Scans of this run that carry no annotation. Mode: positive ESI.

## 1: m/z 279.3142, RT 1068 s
x=149.1468 y=69 / x=167.1193 y=2 / x=173.0229 y=1 / x=191.1566 y=3 / x=201.0654 y=2 / x=205.1079 y=26 / x=219.1171 y=100 / x=223.1591 y=4 / x=234.1481 y=2 / x=237.9279 y=1 / x=243.1480 y=2 / x=260.2732 y=2 / x=261.1794 y=3

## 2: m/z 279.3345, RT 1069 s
x=149.1286 y=59 / x=159.0228 y=3 / x=166.9745 y=3 / x=179.1474 y=1 / x=189.9919 y=1 / x=191.1717 y=4 / x=196.2421 y=1 / x=201.1080 y=8 / x=204.0857 y=1 / x=205.0769 y=48 / x=208.1793 y=3 / x=215.2734 y=3 / x=217.1794 y=3 / x=219.1449 y=100

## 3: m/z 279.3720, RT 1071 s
x=149.1222 y=56 / x=187.1170 y=3 / x=191.1797 y=2 / x=201.1643 y=2 / x=205.1590 y=20 / x=215.2276 y=1 / x=219.1570 y=100 / x=223.0549 y=2 / x=237.2107 y=2 / x=242.1173 y=4 / x=243.1799 y=2 / x=255.0873 y=5 / x=261.1714 y=6

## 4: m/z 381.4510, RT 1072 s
x=128.9607 y=6 / x=149.0545 y=4 / x=155.2000 y=4 / x=159.1167 y=5 / x=161.2094 y=4 / x=163.1797 y=4 / x=165.1479 y=4 / x=169.1668 y=5 / x=171.1423 y=6 / x=173.1536 y=7 / x=175.1995 y=11 / x=178.9921 y=4 / x=179.2176 y=4 / x=181.2105 y=32 / x=183.1733 y=9 / x=184.2298 y=13 / x=187.2130 y=23 / x=197.1617 y=33 / x=199.1844 y=10 / x=201.1432 y=19 / x=205.1464 y=4 / x=215.2054 y=67 / x=217.1373 y=9 / x=221.1727 y=9 / x=225.2179 y=31 / x=229.2571 y=4 / x=231.1797 y=3 / x=233.1067 y=4 / x=243.1614 y=100 / x=247.2246 y=6 / x=261.1912 y=64 / x=261.7116 y=9 / x=275.1707 y=28 / x=279.1725 y=5 / x=293.2030 y=19 / x=321.9608 y=4

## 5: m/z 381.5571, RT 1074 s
x=134.1168 y=5 / x=145.0552 y=4 / x=159.2047 y=4 / x=161.2011 y=11 / x=163.1387 y=14 / x=165.2025 y=16 / x=169.1673 y=16 / x=171.1948 y=5 / x=173.2030 y=6 / x=175.0990 y=6 / x=179.1885 y=35 / x=184.1119 y=16 / x=187.1570 y=21 / x=191.2070 y=5 / x=197.1967 y=41 / x=199.0855 y=15 / x=201.2187 y=19 / x=205.2087 y=21 / x=214.7751 y=4 / x=215.1702 y=77 / x=221.0786 y=3 / x=225.1861 y=46 / x=229.1727 y=4 / x=233.0672 y=8 / x=243.2032 y=99 / x=247.1867 y=8 / x=257.1802 y=4 / x=261.1856 y=100 / x=262.2108 y=3 / x=265.2416 y=3 / x=275.2078 y=27 / x=279.2144 y=8 / x=293.1890 y=31 / x=297.2416 y=3 / x=349.3261 y=6 / x=363.2186 y=6

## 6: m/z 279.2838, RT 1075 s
x=149.1508 y=100 / x=151.1793 y=2 / x=163.0857 y=4 / x=173.1145 y=3 / x=201.1214 y=21 / x=205.1153 y=17 / x=219.1068 y=89 / x=221.0541 y=2 / x=223.2417 y=1 / x=237.9295 y=5 / x=243.1800 y=2 / x=256.0231 y=2 / x=261.1772 y=4

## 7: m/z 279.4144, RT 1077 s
x=149.1526 y=61 / x=150.1790 y=1 / x=152.1480 y=1 / x=167.1685 y=4 / x=195.1795 y=1 / x=201.0918 y=15 / x=205.1420 y=50 / x=215.1586 y=2 / x=219.0990 y=100 / x=220.2421 y=3 / x=223.1484 y=3 / x=225.1484 y=1 / x=237.9906 y=1 / x=243.1467 y=8 / x=261.1345 y=8

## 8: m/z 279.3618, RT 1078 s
x=134.1482 y=2 / x=149.1181 y=88 / x=191.1169 y=1 / x=193.1483 y=2 / x=201.1485 y=15 / x=204.8622 y=5 / x=205.1587 y=21 / x=215.2099 y=1 / x=219.1268 y=100 / x=221.0513 y=1 / x=238.0246 y=3 / x=251.0203 y=4 / x=260.8986 y=1 / x=261.2327 y=1 / x=264.8993 y=8

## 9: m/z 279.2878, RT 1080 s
x=149.1072 y=100 / x=173.1000 y=6 / x=189.1470 y=2 / x=190.9002 y=4 / x=191.1629 y=2 / x=201.1592 y=21 / x=205.1429 y=58 / x=215.1164 y=2 / x=218.8069 y=5 / x=219.1244 y=92 / x=223.1338 y=10 / x=238.0543 y=2 / x=257.2427 y=7

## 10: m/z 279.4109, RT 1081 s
x=149.1306 y=91 / x=167.0858 y=2 / x=190.1293 y=2 / x=201.1501 y=38 / x=205.1193 y=44 / x=211.1482 y=3 / x=219.1483 y=100 / x=221.2104 y=3 / x=233.1168 y=1 / x=240.1480 y=4 / x=243.3046 y=2 / x=261.1794 y=6

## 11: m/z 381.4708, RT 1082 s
x=133.1167 y=4 / x=135.1659 y=7 / x=155.1812 y=10 / x=163.1512 y=10 / x=169.2007 y=24 / x=171.1812 y=10 / x=173.1502 y=10 / x=175.1955 y=10 / x=179.1850 y=6 / x=181.1962 y=32 / x=183.1776 y=5 / x=184.1013 y=8 / x=187.1912 y=31 / x=189.2049 y=5 / x=193.1659 y=5 / x=197.1992 y=37 / x=199.1757 y=20 / x=201.1882 y=19 / x=203.1692 y=9 / x=205.1923 y=13 / x=215.1979 y=62 / x=217.1861 y=8 / x=225.1936 y=32 / x=227.0856 y=4 / x=233.1254 y=3 / x=243.1367 y=100 / x=244.1170 y=3 / x=247.2839 y=5 / x=261.1509 y=87 / x=262.1794 y=3 / x=275.2112 y=36 / x=279.1705 y=20 / x=293.1555 y=22 / x=308.2732 y=4 / x=349.0562 y=7 / x=363.2334 y=10

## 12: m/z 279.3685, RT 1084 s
x=149.1200 y=83 / x=163.2105 y=2 / x=173.2101 y=3 / x=191.1482 y=10 / x=201.0959 y=37 / x=205.1210 y=38 / x=219.1231 y=100 / x=223.1589 y=5 / x=261.1888 y=1

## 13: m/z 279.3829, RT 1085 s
x=135.1479 y=2 / x=149.1316 y=87 / x=171.1792 y=2 / x=173.1170 y=2 / x=201.1611 y=13 / x=205.1116 y=22 / x=213.0851 y=1 / x=215.2421 y=3 / x=219.1395 y=100 / x=220.2421 y=2 / x=221.0538 y=1 / x=223.2012 y=6 / x=233.1166 y=2 / x=242.8981 y=2 / x=243.2643 y=4

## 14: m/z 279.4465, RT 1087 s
x=149.0747 y=69 / x=183.1478 y=2 / x=187.1794 y=2 / x=201.1087 y=11 / x=205.1248 y=30 / x=215.2082 y=2 / x=219.1092 y=100 / x=221.0542 y=3 / x=223.1859 y=7 / x=235.2414 y=2 / x=237.2099 y=1 / x=243.1538 y=6 / x=261.2109 y=2 / x=269.7106 y=3

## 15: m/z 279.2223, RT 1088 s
x=149.1346 y=100 / x=165.1485 y=10 / x=167.1730 y=6 / x=191.1798 y=5 / x=201.0514 y=7 / x=201.2271 y=2 / x=205.0333 y=30 / x=219.1334 y=99 / x=235.2414 y=5 / x=255.9289 y=2 / x=261.2244 y=12

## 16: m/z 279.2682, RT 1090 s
x=149.1542 y=66 / x=153.1154 y=1 / x=167.0858 y=1 / x=173.1151 y=1 / x=183.1481 y=3 / x=190.2093 y=1 / x=191.1746 y=2 / x=201.1228 y=13 / x=204.1803 y=1 / x=205.1729 y=30 / x=209.2414 y=1 / x=219.1080 y=100 / x=223.1957 y=12 / x=233.1806 y=3 / x=261.1171 y=4

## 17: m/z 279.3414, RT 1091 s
x=149.1005 y=47 / x=167.1136 y=3 / x=185.1796 y=3 / x=191.2327 y=2 / x=201.0604 y=12 / x=202.1146 y=3 / x=205.1514 y=28 / x=219.1196 y=100 / x=243.1317 y=5

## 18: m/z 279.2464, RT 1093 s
x=121.1476 y=1 / x=125.0545 y=2 / x=149.1320 y=100 / x=191.0872 y=1 / x=201.1254 y=20 / x=205.1357 y=32 / x=217.1795 y=6 / x=219.1476 y=89 / x=223.0894 y=3 / x=243.3046 y=5 / x=261.0936 y=9

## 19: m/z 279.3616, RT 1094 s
x=145.1478 y=2 / x=149.1269 y=33 / x=165.1788 y=1 / x=167.0234 y=3 / x=201.1342 y=9 / x=205.0741 y=34 / x=205.1674 y=4 / x=215.2106 y=2 / x=219.0946 y=100 / x=220.0847 y=2 / x=237.9921 y=3 / x=243.1178 y=4 / x=261.2405 y=10

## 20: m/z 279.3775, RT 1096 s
x=149.1046 y=62 / x=191.1523 y=3 / x=201.1286 y=17 / x=205.1138 y=27 / x=219.1429 y=100 / x=233.1795 y=2 / x=238.0536 y=2 / x=243.3045 y=3 / x=261.2239 y=3

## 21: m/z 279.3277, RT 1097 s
x=145.1795 y=7 / x=149.1527 y=64 / x=163.1796 y=4 / x=173.2058 y=6 / x=187.2111 y=2 / x=201.1642 y=18 / x=205.1283 y=41 / x=208.8835 y=3 / x=215.0856 y=6 / x=219.1644 y=100 / x=221.2729 y=4 / x=223.1978 y=5 / x=225.1168 y=2 / x=243.2702 y=3 / x=260.3044 y=3 / x=261.2509 y=4 / x=274.0543 y=3

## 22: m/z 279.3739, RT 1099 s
x=149.1085 y=75 / x=150.1481 y=2 / x=155.8977 y=2 / x=167.2108 y=3 / x=173.1484 y=2 / x=191.1792 y=2 / x=201.1256 y=40 / x=205.0706 y=21 / x=219.1368 y=100 / x=223.2223 y=5 / x=233.1571 y=4 / x=238.2741 y=2 / x=243.2264 y=2 / x=261.2471 y=3

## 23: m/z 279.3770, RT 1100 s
x=129.0865 y=3 / x=149.0962 y=44 / x=165.0229 y=4 / x=167.1796 y=4 / x=191.1258 y=6 / x=200.9016 y=7 / x=201.1320 y=14 / x=204.8679 y=3 / x=205.1369 y=20 / x=219.1087 y=100 / x=223.2421 y=2 / x=261.1999 y=3 / x=263.2732 y=4

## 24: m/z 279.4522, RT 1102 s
x=149.1217 y=57 / x=169.0546 y=2 / x=171.1795 y=3 / x=201.1479 y=1 / x=205.1165 y=34 / x=219.1423 y=100 / x=223.1691 y=2 / x=243.1794 y=3 / x=261.2418 y=2

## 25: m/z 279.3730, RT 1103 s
x=149.1345 y=50 / x=167.1167 y=1 / x=181.1483 y=2 / x=187.0854 y=1 / x=201.1436 y=17 / x=205.1211 y=35 / x=219.1345 y=100 / x=233.1848 y=3

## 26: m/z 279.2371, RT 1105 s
x=149.1202 y=47 / x=187.2417 y=3 / x=190.1173 y=1 / x=201.1395 y=23 / x=205.1618 y=27 / x=215.2420 y=1 / x=219.1553 y=100 / x=223.2107 y=2 / x=233.1792 y=2 / x=236.1797 y=2 / x=243.0545 y=2 / x=243.2863 y=1 / x=255.9606 y=2 / x=261.0862 y=2 / x=261.2931 y=3 / x=263.9291 y=2

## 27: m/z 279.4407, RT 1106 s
x=149.1302 y=65 / x=173.1906 y=3 / x=187.1483 y=1 / x=191.0259 y=4 / x=201.1263 y=22 / x=205.1221 y=13 / x=219.1301 y=100 / x=223.1949 y=12 / x=237.9960 y=1

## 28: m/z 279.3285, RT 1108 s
x=123.1477 y=1 / x=149.0866 y=87 / x=167.1795 y=2 / x=191.0545 y=3 / x=201.1803 y=12 / x=204.9366 y=9 / x=205.2467 y=8 / x=215.1320 y=9 / x=219.1487 y=100 / x=222.1790 y=2 / x=223.1219 y=6 / x=233.1788 y=1 / x=235.0225 y=1 / x=243.2421 y=3 / x=261.2266 y=10

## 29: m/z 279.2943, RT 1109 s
x=149.1336 y=60 / x=159.1794 y=4 / x=167.1462 y=5 / x=190.2106 y=2 / x=201.1567 y=17 / x=205.0954 y=32 / x=219.1492 y=100 / x=220.1170 y=4 / x=223.1656 y=3 / x=238.0857 y=4 / x=261.1168 y=1

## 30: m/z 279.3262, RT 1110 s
x=149.0948 y=51 / x=201.0952 y=17 / x=205.1566 y=19 / x=215.0858 y=1 / x=219.1548 y=100 / x=222.0882 y=2 / x=243.1488 y=2 / x=276.9610 y=2

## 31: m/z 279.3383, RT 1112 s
x=136.1812 y=2 / x=149.1522 y=46 / x=155.1795 y=3 / x=167.0545 y=2 / x=201.2340 y=20 / x=204.8297 y=3 / x=205.1401 y=27 / x=215.1791 y=2 / x=219.1335 y=100 / x=223.0233 y=5 / x=233.1481 y=2 / x=237.1796 y=4 / x=254.9921 y=4 / x=261.1477 y=1

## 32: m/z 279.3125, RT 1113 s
x=149.1313 y=74 / x=150.1481 y=6 / x=167.0579 y=3 / x=173.1795 y=2 / x=201.1738 y=11 / x=203.1794 y=3 / x=204.2265 y=10 / x=205.1217 y=47 / x=219.1232 y=100 / x=233.1169 y=9 / x=237.9921 y=5 / x=243.1481 y=3 / x=259.2736 y=2 / x=260.2734 y=5 / x=261.2734 y=6

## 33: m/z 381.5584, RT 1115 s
x=121.1487 y=7 / x=145.1199 y=4 / x=153.0545 y=3 / x=155.1483 y=5 / x=156.1909 y=6 / x=157.1480 y=3 / x=163.2104 y=12 / x=169.1688 y=12 / x=175.1312 y=7 / x=179.1672 y=17 / x=181.1765 y=23 / x=182.1168 y=5 / x=183.1768 y=8 / x=184.1987 y=4 / x=187.1629 y=6 / x=197.2006 y=50 / x=199.1538 y=19 / x=201.1877 y=21 / x=203.1308 y=3 / x=205.2150 y=6 / x=215.2330 y=62 / x=217.2368 y=5 / x=221.1288 y=4 / x=225.1969 y=23 / x=229.1258 y=5 / x=231.2945 y=5 / x=233.1083 y=9 / x=239.0858 y=4 / x=243.1980 y=100 / x=247.2378 y=9 / x=261.1725 y=84 / x=275.1937 y=27 / x=279.2065 y=8 / x=293.1866 y=22 / x=312.8356 y=6 / x=363.1279 y=5

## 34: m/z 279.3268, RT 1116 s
x=149.1425 y=100 / x=159.0851 y=3 / x=191.1223 y=4 / x=201.1311 y=11 / x=204.8104 y=7 / x=205.1361 y=33 / x=211.0851 y=1 / x=217.0853 y=2 / x=219.1361 y=75 / x=233.2028 y=12

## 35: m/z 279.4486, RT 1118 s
x=149.1177 y=47 / x=173.1482 y=2 / x=195.0857 y=2 / x=201.0753 y=16 / x=203.8979 y=2 / x=205.1370 y=21 / x=219.1150 y=100 / x=232.9920 y=2 / x=261.3258 y=1

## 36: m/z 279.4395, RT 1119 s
x=149.1377 y=81 / x=195.2419 y=3 / x=199.2091 y=1 / x=201.1454 y=21 / x=202.0852 y=2 / x=205.0939 y=44 / x=215.1477 y=2 / x=219.1562 y=100 / x=223.1537 y=5 / x=243.1793 y=3

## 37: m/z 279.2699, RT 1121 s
x=149.1056 y=67 / x=167.1483 y=3 / x=187.2416 y=1 / x=189.2110 y=2 / x=201.1490 y=11 / x=205.1709 y=18 / x=215.2729 y=1 / x=217.2107 y=2 / x=219.1328 y=100 / x=223.1481 y=3 / x=241.1479 y=1 / x=247.1795 y=3 / x=255.1486 y=2 / x=261.1893 y=5 / x=262.1167 y=2

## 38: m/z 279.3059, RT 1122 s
x=131.1451 y=8 / x=149.1228 y=59 / x=191.1169 y=2 / x=194.1790 y=1 / x=201.0840 y=15 / x=205.1219 y=49 / x=219.1073 y=100 / x=233.1122 y=4 / x=233.2600 y=1 / x=238.0853 y=1 / x=255.9297 y=3 / x=261.0705 y=13

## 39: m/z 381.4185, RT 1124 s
x=116.1170 y=6 / x=133.1440 y=4 / x=147.1887 y=7 / x=149.1248 y=7 / x=158.1795 y=5 / x=159.1964 y=9 / x=161.1673 y=12 / x=163.1697 y=16 / x=169.1797 y=25 / x=172.8671 y=7 / x=173.1526 y=11 / x=179.0563 y=8 / x=181.2220 y=17 / x=187.0648 y=7 / x=189.1788 y=6 / x=191.1749 y=5 / x=197.1794 y=35 / x=199.1281 y=22 / x=201.1850 y=11 / x=205.1184 y=8 / x=207.2493 y=5 / x=215.1718 y=81 / x=217.2481 y=4 / x=219.2043 y=4 / x=221.1576 y=5 / x=225.1693 y=27 / x=233.0943 y=5 / x=243.1636 y=100 / x=247.1731 y=10 / x=257.1759 y=7 / x=261.1918 y=82 / x=275.1850 y=22 / x=279.1340 y=11 / x=293.1689 y=24 / x=311.1795 y=4 / x=312.9608 y=8

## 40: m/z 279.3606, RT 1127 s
x=149.1382 y=65 / x=152.1172 y=2 / x=159.1783 y=2 / x=173.0234 y=3 / x=183.1781 y=2 / x=201.1473 y=32 / x=203.2105 y=2 / x=205.1367 y=27 / x=219.1450 y=100 / x=220.9609 y=4 / x=223.2462 y=4 / x=241.8094 y=5 / x=256.1165 y=2

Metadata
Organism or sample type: Chlosyne lacinia
Extract: methanol:water 7:3
Method: positive mode, ion trap
Material: pupae
Title: C.lacinia e T. diversifolia
